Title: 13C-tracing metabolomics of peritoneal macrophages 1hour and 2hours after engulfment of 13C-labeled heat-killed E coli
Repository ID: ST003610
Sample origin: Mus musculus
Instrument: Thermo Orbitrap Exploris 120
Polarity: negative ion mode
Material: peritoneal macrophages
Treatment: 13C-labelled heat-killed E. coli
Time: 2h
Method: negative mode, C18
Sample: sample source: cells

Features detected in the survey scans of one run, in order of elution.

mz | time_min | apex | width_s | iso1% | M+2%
273.000 | 0.61 | 1.7e5 | 1 | - | -
232.130 | 0.61 | 1.6e5 | 2 | - | -
107.045 | 0.61 | 1.1e5 | 1 | - | -
204.004 | 0.61 | 8.8e4 | 3 | - | -
126.012 | 0.61 | 8.6e4 | 1 | - | -
203.020 | 0.61 | 6.5e5 | 1 | - | -
126.003 | 0.61 | 5.1e5 | 2 | - | -
125.011 | 0.61 | 3.2e5 | 1 | - | -
161.994 | 0.61 | 2.6e5 | 1 | - | -
119.947 | 0.61 | 2.1e5 | 1 | - | -
130.051 | 0.61 | 1.8e5 | 1 | - | -
241.093 | 0.61 | 1.7e5 | 3 | - | -
96.922 | 0.61 | 1.7e5 | 1 | - | -
91.050 | 0.61 | 1.3e5 | 1 | - | -
216.135 | 0.61 | 1.3e5 | 1 | - | -
152.885 | 0.61 | 1.2e5 | 1 | - | -
302.101 | 0.61 | 1.2e5 | 1 | - | -
79.957 | 0.61 | 8.5e4 | 1 | - | -
72.009 | 0.61 | 8.4e4 | 3 | - | -
213.049 | 0.61 | 6.2e5 | 1 | - | -
227.065 | 0.61 | 5.5e5 | 2 | - | -
164.957 | 0.61 | 5.0e5 | 3 | - | -
156.028 | 0.61 | 4.3e5 | 2 | - | -
384.088 | 0.61 | 3.5e5 | 1 | - | -
176.010 | 0.61 | 2.9e5 | 1 | - | -
172.023 | 0.61 | 2.3e5 | 2 | - | -
259.130 | 0.61 | 2.2e5 | 1 | - | -
322.069 | 0.61 | 2.0e5 | 1 | - | -
273.998 | 0.61 | 1.8e5 | 2 | - | -
377.086 | 0.61 | 1.7e5 | 2 | - | -
142.012 | 0.61 | 1.0e5 | 2 | - | -
207.999 | 0.61 | 8.3e4 | 2 | - | -
101.024 | 0.62 | 6.9e5 | 2 | - | -
186.038 | 0.62 | 6.6e5 | 2 | - | -
71.014 | 0.62 | 6.1e5 | 2 | - | -
178.973 | 0.62 | 5.7e5 | 3 | - | -
119.035 | 0.62 | 5.2e5 | 1 | - | -
161.046 | 0.62 | 5.0e5 | 2 | - | -
401.098 | 0.62 | 3.8e5 | 1 | - | -
157.012 | 0.62 | 3.6e5 | 2 | - | -
170.043 | 0.62 | 3.3e5 | 2 | - | -
260.976 | 0.62 | 3.1e5 | 3 | - | -
288.014 | 0.62 | 2.6e5 | 1 | - | -
438.004 | 0.62 | 2.5e5 | 2 | - | -
370.017 | 0.62 | 2.3e5 | 1 | - | -
356.001 | 0.62 | 2.3e5 | 2 | - | -
452.020 | 0.62 | 1.6e5 | 1 | - | -
341.985 | 0.62 | 1.6e5 | 3 | - | -
423.988 | 0.62 | 1.5e5 | 2 | - | -
338.937 | 0.62 | 1.5e5 | 1 | - | -
131.035 | 0.62 | 1.4e5 | 2 | - | -
309.068 | 0.62 | 1.1e5 | 3 | - | -
406.925 | 0.62 | 1.1e5 | 2 | - | -
203.057 | 0.62 | 9.0e4 | 3 | - | -
266.963 | 0.62 | 6.9e5 | 2 | - | -
430.969 | 0.62 | 6.7e5 | 2 | - | -
202.016 | 0.62 | 6.1e5 | 1 | - | -
188.000 | 0.62 | 6.0e5 | 2 | - | -
334.951 | 0.62 | 5.6e5 | 2 | - | -
512.972 | 0.62 | 5.2e5 | 2 | - | -
416.953 | 0.62 | 4.8e5 | 2 | - | -
282.958 | 0.62 | 4.7e5 | 2 | - | -
594.975 | 0.62 | 4.5e5 | 1 | - | -
268.942 | 0.62 | 4.3e5 | 3 | - | -
171.028 | 0.62 | 4.1e5 | 2 | - | -
252.947 | 0.62 | 3.6e5 | 3 | - | -
526.988 | 0.62 | 3.5e5 | 1 | - | -
350.963 | 0.62 | 3.5e5 | 2 | - | -
350.945 | 0.62 | 3.1e5 | 2 | - | -
364.961 | 0.62 | 3.0e5 | 2 | - | -
200.054 | 0.62 | 2.8e5 | 2 | - | -
143.035 | 0.62 | 2.7e5 | 1 | - | -
254.926 | 0.62 | 2.6e5 | 3 | - | -
364.979 | 0.62 | 2.6e5 | 2 | - | -
268.960 | 0.62 | 2.6e5 | 2 | - | -
227.101 | 0.62 | 2.5e5 | 3 | - | -
282.976 | 0.62 | 2.2e5 | 1 | - | -
483.101 | 0.62 | 2.2e5 | 1 | - | -
239.077 | 0.62 | 2.1e5 | 2 | - | -
198.976 | 0.62 | 2.1e5 | 2 | - | -
177.971 | 0.62 | 2.0e5 | 1 | - | -
484.941 | 0.62 | 2.0e5 | 2 | - | -
320.935 | 0.62 | 2.0e5 | 2 | - | -
402.938 | 0.62 | 1.9e5 | 2 | - | -
432.948 | 0.62 | 1.9e5 | 2 | - | -
608.991 | 0.62 | 1.9e5 | 1 | - | -
336.930 | 0.62 | 1.8e5 | 3 | - | -
151.061 | 0.62 | 1.7e5 | 1 | - | -
566.944 | 0.62 | 1.6e5 | 2 | - | -
500.953 | 0.62 | 1.5e5 | 2 | - | -
520.007 | 0.62 | 1.5e5 | 2 | - | -
488.928 | 0.62 | 1.3e5 | 2 | - | -
223.998 | 0.62 | 1.3e5 | 2 | - | -
378.956 | 0.62 | 1.2e5 | 2 | - | -
644.960 | 0.62 | 1.2e5 | 2 | - | -
225.099 | 0.62 | 1.2e5 | 4 | - | -
254.944 | 0.62 | 1.1e5 | 2 | - | -
320.034 | 0.62 | 1.0e5 | 4 | - | -
459.058 | 0.62 | 1.0e5 | 2 | - | -
334.050 | 0.62 | 1.0e5 | 2 | - | -
350.044 | 0.62 | 9.6e4 | 2 | - | -
238.932 | 0.62 | 9.6e4 | 3 | - | -
388.022 | 0.62 | 8.3e4 | 2 | - | -
505.991 | 0.62 | 7.7e4 | 2 | - | -
154.062 | 0.63 | 6.3e5 | 2 | - | -
444.985 | 0.63 | 6.0e5 | 2 | - | -
672.992 | 0.63 | 5.1e5 | 2 | - | -
212.065 | 0.63 | 4.9e5 | 1 | - | -
715.039 | 0.63 | 4.2e5 | 1 | - | -
498.957 | 0.63 | 3.7e5 | 2 | - | -
198.050 | 0.63 | 3.5e5 | 1 | - | -
716.997 | 0.63 | 3.4e5 | 1 | - | -
580.960 | 0.63 | 3.2e5 | 2 | - | -
649.009 | 0.63 | 3.1e5 | 1 | - | -
783.026 | 0.63 | 2.8e5 | 1 | - | -
427.019 | 0.63 | 2.7e5 | 2 | - | -
662.963 | 0.63 | 2.6e5 | 1 | - | -
130.062 | 0.63 | 2.5e5 | 1 | - | -
769.010 | 0.63 | 2.4e5 | 1 | - | -
676.978 | 0.63 | 2.4e5 | 1 | - | -
560.978 | 0.63 | 2.2e5 | 2 | - | -
184.960 | 0.63 | 2.1e5 | 2 | - | -
754.995 | 0.63 | 2.0e5 | 1 | - | -
642.981 | 0.63 | 1.9e5 | 2 | - | -
446.964 | 0.63 | 1.9e5 | 2 | - | -
336.948 | 0.63 | 1.9e5 | 2 | - | -
446.943 | 0.63 | 1.8e5 | 2 | - | -
446.982 | 0.63 | 1.8e5 | 2 | - | -
306.001 | 0.63 | 1.7e5 | 1 | - | -
199.070 | 0.63 | 1.7e5 | 6 | - | -
418.951 | 0.63 | 1.7e5 | 2 | - | -
710.968 | 0.63 | 1.5e5 | 2 | - | -
574.993 | 0.63 | 1.5e5 | 2 | - | -
596.933 | 0.63 | 1.4e5 | 2 | - | -
514.969 | 0.63 | 1.4e5 | 2 | - | -
648.947 | 0.63 | 1.4e5 | 2 | - | -
291.985 | 0.63 | 1.4e5 | 1 | - | -
492.991 | 0.63 | 1.4e5 | 2 | - | -
209.982 | 0.63 | 1.3e5 | 1 | - | -
744.966 | 0.63 | 1.3e5 | 1 | - | -
678.937 | 0.63 | 1.3e5 | 2 | - | -
724.984 | 0.63 | 1.2e5 | 2 | - | -
514.951 | 0.63 | 1.2e5 | 2 | - | -
542.962 | 0.63 | 1.2e5 | 2 | - | -
377.092 | 0.63 | 1.1e5 | 2 | - | -
459.095 | 0.63 | 1.1e5 | 2 | - | -
690.994 | 0.63 | 1.1e5 | 1 | - | -
534.023 | 0.63 | 1.0e5 | 1 | - | -
500.936 | 0.63 | 9.6e4 | 2 | - | -
170.944 | 0.63 | 9.1e4 | 3 | - | -
294.069 | 0.63 | 9.0e4 | 2 | - | -
322.932 | 0.63 | 8.8e4 | 3 | - | -
309.104 | 0.63 | 8.5e4 | 2 | - | -
186.939 | 0.63 | 8.5e4 | 5 | - | -
596.955 | 0.63 | 8.4e4 | 2 | - | -
86.025 | 0.63 | 8.2e4 | 3 | - | -
380.935 | 0.63 | 7.6e4 | 1 | - | -
374.969 | 0.63 | 6.7e5 | 2 | - | -
114.056 | 0.63 | 6.6e5 | 1 | - | -
634.994 | 0.63 | 6.3e5 | 1 | - | -
485.003 | 0.63 | 6.2e5 | 2 | - | -
620.978 | 0.63 | 4.8e5 | 1 | 18 | -
412.967 | 0.63 | 4.4e5 | 2 | - | -
494.970 | 0.63 | 4.3e5 | 2 | - | -
567.006 | 0.63 | 4.3e5 | 2 | - | -
196.059 | 0.63 | 4.1e5 | 1 | - | -
330.964 | 0.63 | 4.0e5 | 3 | - | -
524.959 | 0.63 | 3.9e5 | 2 | - | -
292.966 | 0.63 | 3.5e5 | 4 | - | -
173.104 | 0.63 | 3.3e5 | 6 | - | -
442.956 | 0.63 | 3.3e5 | 2 | - | -
606.962 | 0.63 | 2.9e5 | 2 | - | -
702.981 | 0.63 | 2.9e5 | 1 | - | -
576.973 | 0.63 | 2.8e5 | 2 | - | -
341.109 | 0.63 | 2.3e5 | 2 | - | -
364.940 | 0.63 | 2.1e5 | 1 | - | -
658.976 | 0.63 | 2.1e5 | 2 | - | -
770.969 | 0.63 | 1.9e5 | 1 | - | -
246.960 | 0.63 | 1.9e5 | 3 | - | -
799.000 | 0.63 | 1.9e5 | 1 | - | -
688.965 | 0.63 | 1.9e5 | 2 | - | -
432.966 | 0.63 | 1.8e5 | 2 | - | -
528.947 | 0.63 | 1.8e5 | 2 | - | -
238.994 | 0.63 | 1.7e5 | 2 | - | -
592.947 | 0.63 | 1.6e5 | 2 | - | -
610.949 | 0.63 | 1.6e5 | 1 | - | -
236.065 | 0.63 | 1.5e5 | 1 | - | -
460.959 | 0.63 | 1.4e5 | 2 | - | -
418.933 | 0.63 | 1.3e5 | 2 | - | -
500.915 | 0.63 | 1.3e5 | 2 | - | -
562.957 | 0.63 | 1.3e5 | 2 | - | -
674.950 | 0.63 | 1.2e5 | 1 | - | -
401.130 | 0.63 | 1.2e5 | 1 | - | -
124.002 | 0.63 | 1.1e5 | 2 | - | -
514.931 | 0.63 | 1.1e5 | 2 | - | -
500.977 | 0.63 | 1.1e5 | 1 | - | -
692.952 | 0.63 | 1.0e5 | 1 | - | -
398.951 | 0.63 | 9.7e4 | 2 | - | -
428.141 | 0.63 | 8.9e4 | 1 | - | -
350.924 | 0.63 | 8.9e4 | 2 | - | -
391.107 | 0.63 | 8.8e4 | 3 | - | -
139.985 | 0.63 | 8.8e4 | 1 | - | -
282.937 | 0.63 | 8.2e4 | 1 | - | -
284.123 | 0.63 | 7.7e4 | 4 | - | -
320.997 | 0.64 | 6.6e5 | 2 | - | -
306.981 | 0.64 | 6.5e5 | 2 | - | -
182.043 | 0.64 | 3.6e5 | 1 | - | -
360.953 | 0.64 | 2.4e5 | 5 | - | -
113.989 | 0.64 | 2.0e5 | 7 | - | -
203.104 | 0.64 | 1.9e5 | 2 | - | -
98.025 | 0.64 | 1.5e5 | 5 | - | -
568.964 | 0.64 | 1.5e5 | 2 | - | -
510.944 | 0.64 | 1.5e5 | 4 | - | -
486.962 | 0.64 | 1.4e5 | 1 | - | -
278.950 | 0.64 | 1.3e5 | 2 | - | -
404.958 | 0.64 | 1.3e5 | 1 | - | -
726.943 | 0.64 | 1.2e5 | 1 | - | -
650.967 | 0.64 | 1.1e5 | 1 | - | -
200.955 | 0.64 | 1.1e5 | 3 | - | -
472.946 | 0.64 | 1.0e5 | 1 | - | -
582.918 | 0.64 | 9.9e4 | 2 | - | -
496.964 | 0.64 | 9.9e4 | 5 | - | -
836.997 | 0.64 | 8.7e4 | 1 | - | -
160.082 | 0.64 | 8.4e4 | 3 | - | -
85.004 | 0.64 | 8.3e4 | 4 | - | -
109.041 | 0.64 | 8.1e4 | 5 | - | -
486.938 | 0.64 | 8.0e4 | 2 | - | -
390.943 | 0.64 | 7.8e4 | 1 | - | -
213.086 | 0.64 | 5.4e5 | 5 | - | -
142.975 | 0.64 | 4.6e5 | 6 | - | -
145.098 | 0.64 | 2.9e5 | 7 | - | -
131.083 | 0.64 | 2.3e5 | 7 | - | -
220.083 | 0.64 | 1.7e5 | 1 | - | -
644.939 | 0.64 | 1.1e5 | 5 | - | -
306.955 | 0.64 | 9.4e4 | 4 | - | -
366.994 | 0.64 | 9.2e4 | 2 | - | -
658.955 | 0.64 | 8.9e4 | 2 | - | -
445.079 | 0.64 | 8.8e4 | 2 | - | -
284.991 | 0.64 | 8.7e4 | 9 | - | -
740.979 | 0.64 | 8.2e4 | 2 | - | -
244.142 | 0.64 | 8.0e4 | 1 | - | -
418.974 | 0.64 | 7.2e4 | 4 | - | -
222.098 | 0.65 | 2.4e5 | 1 | - | -
266.088 | 0.65 | 1.7e5 | 1 | - | -
185.043 | 0.65 | 1.3e5 | 2 | - | -
576.952 | 0.65 | 1.1e5 | 6 | - | -
256.059 | 0.65 | 1.1e5 | 1 | - | -
284.916 | 0.65 | 9.8e4 | 3 | - | -
295.089 | 0.65 | 8.9e4 | 5 | - | -
428.941 | 0.65 | 8.4e4 | 5 | - | -
232.944 | 0.65 | 8.4e4 | 6 | - | -
114.990 | 0.65 | 9.1e4 | 6 | - | -
121.088 | 0.66 | 4.1e5 | 1 | - | -
259.130 | 0.66 | 3.7e5 | 1 | - | -
189.076 | 0.66 | 2.0e5 | 1 | - | -
174.030 | 0.66 | 2.0e5 | 1 | - | -
334.050 | 0.66 | 1.3e5 | 2 | - | -
416.053 | 0.66 | 1.2e5 | 3 | - | -
252.047 | 0.66 | 1.1e5 | 1 | - | -
402.037 | 0.66 | 7.2e4 | 2 | - | -
137.036 | 0.66 | 6.6e5 | 1 | - | -
187.109 | 0.66 | 6.3e5 | 1 | - | -
135.031 | 0.66 | 6.3e5 | 1 | - | -
103.040 | 0.66 | 6.2e5 | 2 | - | -
248.054 | 0.66 | 4.9e5 | 1 | - | -
129.019 | 0.66 | 4.4e5 | 1 | - | -
244.130 | 0.66 | 4.4e5 | 1 | - | -
187.098 | 0.66 | 4.0e5 | 1 | - | -
335.061 | 0.66 | 3.6e5 | 1 | - | -
258.146 | 0.66 | 3.6e5 | 1 | - | -
203.092 | 0.66 | 3.6e5 | 1 | 25 | -
262.070 | 0.66 | 3.3e5 | 1 | - | -
242.078 | 0.66 | 3.0e5 | 1 | - | -
219.015 | 0.66 | 2.8e5 | 1 | - | -
142.999 | 0.66 | 2.8e5 | 1 | - | -
111.009 | 0.66 | 2.7e5 | 1 | - | -
237.088 | 0.66 | 2.6e5 | 1 | - | -
285.107 | 0.66 | 2.5e5 | 1 | - | -
255.096 | 0.66 | 2.2e5 | 1 | - | -
266.062 | 0.66 | 2.2e5 | 2 | - | -
348.065 | 0.66 | 2.2e5 | 1 | - | -
244.167 | 0.66 | 2.1e5 | 1 | - | -
189.097 | 0.66 | 2.1e5 | 1 | - | -
299.123 | 0.66 | 2.0e5 | 1 | - | -
280.078 | 0.66 | 1.9e5 | 3 | - | -
191.020 | 0.66 | 1.8e5 | 1 | - | -
296.135 | 0.66 | 1.8e5 | 1 | - | -
129.056 | 0.66 | 1.6e5 | 3 | - | -
257.064 | 0.66 | 1.4e5 | 1 | - | -
241.081 | 0.66 | 1.2e5 | 1 | - | -
430.068 | 0.66 | 1.2e5 | 2 | - | -
145.014 | 0.66 | 1.1e5 | 2 | - | -
230.047 | 0.66 | 6.5e5 | 1 | - | -
231.135 | 0.66 | 3.1e5 | 1 | - | -
201.124 | 0.66 | 2.6e5 | 1 | - | -
251.104 | 0.66 | 1.9e5 | 1 | - | -
349.076 | 0.66 | 1.8e5 | 1 | - | -
205.035 | 0.66 | 1.7e5 | 2 | - | -
203.019 | 0.66 | 1.0e5 | 2 | - | -
269.112 | 0.66 | 1.0e5 | 2 | - | -
299.006 | 0.66 | 9.2e4 | 6 | - | -
232.094 | 0.66 | 8.2e4 | 2 | - | -
134.047 | 0.67 | 6.5e5 | 1 | - | -
258.182 | 0.67 | 1.6e5 | 1 | - | -
131.944 | 0.67 | 8.6e4 | 4 | - | -
130.944 | 0.67 | 6.7e5 | 5 | - | -
115.921 | 0.67 | 3.6e5 | 5 | - | -
362.081 | 0.67 | 1.7e5 | 3 | - | -
136.107 | 0.67 | 1.3e5 | 9 | - | -
199.078 | 0.67 | 1.1e5 | 2 | - | -
376.097 | 0.67 | 9.9e4 | 2 | - | -
546.962 | 0.68 | 1.9e5 | 3 | - | -
346.974 | 0.68 | 1.5e5 | 4 | - | -
294.094 | 0.68 | 1.4e5 | 2 | - | -
121.030 | 0.68 | 1.3e5 | 8 | - | -
630.924 | 0.68 | 9.8e4 | 3 | - | -
444.084 | 0.68 | 9.4e4 | 3 | - | -
316.948 | 0.68 | 8.5e4 | 3 | - | -
312.095 | 0.68 | 8.1e4 | 2 | - | -
400.946 | 0.68 | 7.1e4 | 6 | - | -
134.047 | 0.68 | 6.9e5 | 2 | - | -
248.960 | 0.68 | 2.3e5 | 6 | - | -
128.960 | 0.68 | 1.7e5 | 6 | - | -
562.936 | 0.68 | 1.3e5 | 5 | - | -
466.975 | 0.68 | 1.2e5 | 4 | - | -
414.961 | 0.68 | 1.2e5 | 5 | - | -
332.958 | 0.68 | 9.5e4 | 6 | - | -
658.955 | 0.68 | 7.4e4 | 2 | - | -
398.951 | 0.68 | 7.3e4 | 4 | - | -
100.934 | 0.69 | 6.6e5 | 2 | - | -
398.988 | 0.69 | 2.7e5 | 4 | - | -
450.944 | 0.69 | 1.4e5 | 4 | - | -
614.950 | 0.69 | 1.3e5 | 4 | - | -
158.939 | 0.69 | 9.9e4 | 4 | - | -
696.952 | 0.69 | 7.8e4 | 3 | - | -
101.934 | 0.69 | 7.5e4 | 5 | - | -
682.937 | 0.69 | 7.3e4 | 2 | - | -
331.000 | 0.69 | 6.4e5 | 6 | 9 | -
181.009 | 0.69 | 4.9e5 | 6 | - | -
263.013 | 0.69 | 3.6e5 | 6 | - | -
413.003 | 0.69 | 3.3e5 | 3 | 10 | -
478.975 | 0.69 | 2.0e5 | 3 | - | -
480.991 | 0.69 | 1.7e5 | 4 | - | -
628.965 | 0.69 | 1.3e5 | 5 | - | -
548.921 | 0.69 | 9.6e4 | 5 | - | -
466.917 | 0.69 | 7.4e4 | 4 | - | -
316.984 | 0.70 | 4.5e5 | 6 | - | -
248.997 | 0.70 | 3.8e5 | 4 | - | -
345.016 | 0.70 | 3.7e5 | 6 | 15 | -
396.972 | 0.70 | 2.1e5 | 4 | - | -
495.006 | 0.70 | 1.8e5 | 3 | - | -
532.947 | 0.70 | 1.8e5 | 4 | - | -
360.990 | 0.70 | 1.5e5 | 5 | - | -
410.987 | 0.70 | 1.4e5 | 3 | - | -
494.949 | 0.70 | 1.2e5 | 3 | - | -
480.933 | 0.70 | 1.0e5 | 6 | - | -
616.908 | 0.70 | 8.8e4 | 2 | - | -
600.934 | 0.70 | 8.4e4 | 5 | - | -
80.917 | 0.70 | 4.2e5 | 1 | - | -
464.959 | 0.70 | 2.0e5 | 4 | - | -
384.972 | 0.70 | 1.8e5 | 5 | - | -
100.934 | 0.70 | 4.8e5 | 2 | - | -
328.984 | 0.70 | 1.0e5 | 4 | - | -
84.991 | 0.71 | 5.4e5 | 5 | - | -
314.969 | 0.71 | 1.6e5 | 5 | - | -
518.931 | 0.71 | 1.3e5 | 4 | - | -
302.969 | 0.71 | 2.4e5 | 5 | - | -
234.981 | 0.71 | 2.2e5 | 5 | - | -
436.928 | 0.71 | 1.1e5 | 4 | - | -
288.953 | 0.71 | 9.8e4 | 4 | - | -
534.905 | 0.71 | 7.4e4 | 4 | - | -
382.956 | 0.72 | 2.5e5 | 5 | - | -
142.999 | 0.72 | 1.7e5 | 2 | - | -
246.981 | 0.72 | 1.6e5 | 5 | - | -
220.966 | 0.72 | 1.1e5 | 4 | - | -
126.965 | 0.72 | 4.7e5 | 4 | - | -
78.919 | 0.72 | 4.6e5 | 5 | - | -
166.994 | 0.72 | 4.4e5 | 7 | - | -
232.966 | 0.72 | 2.6e5 | 4 | - | -
218.950 | 0.72 | 2.4e5 | 3 | - | -
368.940 | 0.72 | 1.9e5 | 4 | - | -
300.953 | 0.72 | 1.8e5 | 4 | - | -
370.956 | 0.72 | 8.8e4 | 4 | - | -
384.914 | 0.72 | 7.1e4 | 4 | - | -
152.978 | 0.73 | 1.8e5 | 6 | - | -
135.031 | 0.73 | 1.5e5 | 3 | - | -
354.925 | 0.73 | 8.4e4 | 4 | - | -
234.924 | 0.73 | 7.1e4 | 4 | - | -
286.937 | 0.73 | 9.6e4 | 3 | - | -
248.940 | 0.73 | 8.0e4 | 4 | - | -
151.026 | 0.74 | 6.3e5 | 4 | 6 | -
117.929 | 0.74 | 1.5e5 | 2 | - | -
160.936 | 0.74 | 3.5e5 | 1 | - | -
208.986 | 0.74 | 1.2e5 | 2 | - | -
190.955 | 0.74 | 1.1e5 | 3 | - | -
132.923 | 0.74 | 1.1e5 | 17 | - | -
94.981 | 0.74 | 9.7e4 | 23 | - | -
188.972 | 0.75 | 1.9e5 | 4 | - | -
159.939 | 0.75 | 8.4e4 | 2 | - | -
201.025 | 0.75 | 7.9e4 | 4 | - | -
